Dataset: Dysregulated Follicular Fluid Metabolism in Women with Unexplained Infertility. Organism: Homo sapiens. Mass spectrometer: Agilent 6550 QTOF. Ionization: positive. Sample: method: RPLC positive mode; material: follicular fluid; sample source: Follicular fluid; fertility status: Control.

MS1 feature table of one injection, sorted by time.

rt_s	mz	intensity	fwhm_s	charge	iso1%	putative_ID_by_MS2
313	153.0775	5.0e4	15	1	11
313	216.0676	4.3e4	15	-	-
313	221.1687	3.8e4	15	2	21
313	319.1712	3.5e4	18	1	14
313	110.0597	3.2e4	15	-	-
313	297.1892	2.5e4	15	-	-
313	441.3295	2.3e4	15	1	25
313	122.0596	2.1e4	15	1	16
317	218.2103	6.5e4	15	-	-
317	303.1758	2.3e4	15	1	15
317	304.2097	1.7e4	15	1	30
321	260.1840	7.4e4	15	1	12
321	327.1994	5.9e4	11	1	15
321	349.1816	4.5e4	11	1	14
321	195.1004	3.3e4	38	1	13	C11H15O3+
321	167.0694	3.1e4	34	1	14	C9H11O3+
321	344.2265	2.3e4	11	1	17
324	333.1863	3.5e4	15	1	15
324	310.1994	2.3e4	19	-	-
324	178.1215	1.5e4	67	-	-
328	432.2365	2.0e6	27	1	24	C24H34NO6+
328	387.1790	9.5e5	27	1	23
328	105.0693	2.6e5	27	1	8
328	404.2047	1.1e5	27	1	24	C22H30NO6+
328	418.2203	1.0e5	27	1	23
328	409.1600	9.2e4	27	1	19
328	267.1212	2.8e4	27	1	15
328	458.2324	2.7e4	27	1	25
328	121.0639	2.6e4	27	-	-
328	425.1335	1.6e4	27	1	20
328	347.1656	1.5e4	15	-	-
328	103.0538	1.5e4	27	-	-
328	197.1525	1.5e4	19	-	-
328	281.1006	1.5e4	27	1	15
332	340.2584	4.4e5	16	1	18
332	362.2398	9.0e4	12	1	19
332	286.1998	5.7e4	16	1	16
332	385.3151	3.9e4	12	1	21
332	322.2471	2.7e4	12	-	-
332	251.1264	2.4e4	30	1	16
332	308.1838	2.4e4	19	1	27	C17H26NO4+
332	446.2516	1.7e4	30	1	29
332	336.1134	1.4e4	20	1	17
335	485.3564	2.1e5	15	1	26	C26H49N2O6+
335	243.1818	1.7e5	15	2	30
335	111.0437	1.0e5	453	-	-
335	521.3325	8.7e4	15	1	27
335	246.2413	5.6e4	19	1	14
335	368.0844	4.6e4	19	1	23	C16H16F2N3O3S+
335	572.3911	2.8e4	20	1	38
335	302.1944	2.4e4	19	1	18
335	278.1376	2.3e4	15	-	-
335	325.2201	1.5e4	15	-	-
335	363.1971	1.5e4	19	-	-
340	288.2154	1.1e5	12	-	-
340	311.1843	3.1e4	23	1	18
340	165.1263	1.7e4	19	-	-
344	585.3715	6.3e4	16	1	32
344	371.2254	4.7e4	16	1	20
344	293.1893	3.7e4	15	-	-
344	393.2074	3.1e4	16	-	-
344	248.2206	3.1e4	16	-	-
344	355.2303	2.0e4	16	-	-
344	377.2126	1.9e4	12	-	-
344	356.2402	1.8e4	19	1	20
347	314.2310	8.0e4	16	1	18
347	179.1420	1.5e4	20	-	-
351	561.4702	3.3e4	17	1	35
351	122.0959	2.9e4	28	-	-
351	391.2275	1.4e4	17	-	-
355	393.2844	1.1e6	31	1	22	C21H37N4O3+
355	158.1531	3.6e5	16	1	10
360	376.2606	1.4e7	36	-	-
360	377.2614	6.0e6	28	1	12
360	751.5086	2.5e6	21	1	46
360	398.2398	7.9e5	28	1	22
360	773.4909	5.4e5	21	1	49
360	407.2995	2.2e5	31	1	22
360	292.2000	7.3e4	28	1	20	C16H26N3O2+
360	768.5336	6.7e4	28	1	44
360	582.8555	5.0e4	21	2	74
360	395.2306	3.3e4	28	2	55
360	414.2124	2.7e4	28	-	-
360	275.1736	2.2e4	28	1	17	C16H23N2O2+
360	358.2469	2.0e4	31	1	24	C21H32N3O2+
360	437.2325	2.0e4	12	-	-
360	293.1842	1.6e4	27	-	-
367	421.3156	4.9e6	36	1	24
372	279.0918	1.5e5	23	1	17
372	453.3405	6.5e4	15	1	25	C24H45N4O4+
372	435.3300	6.5e4	40	1	27
372	475.3222	4.5e4	11	-	-
375	459.2770	3.6e4	11	-	-
375	316.2459	2.6e4	26	-	-
375	481.2587	1.7e4	11	-	-
378	366.0699	3.3e5	23	1	15
378	410.2176	6.8e4	27	1	22
378	455.2762	1.7e4	22	1	28
378	390.2722	1.5e4	27	1	27
378	368.0824	1.4e4	156	-	-	C16H16F2N3O3S+
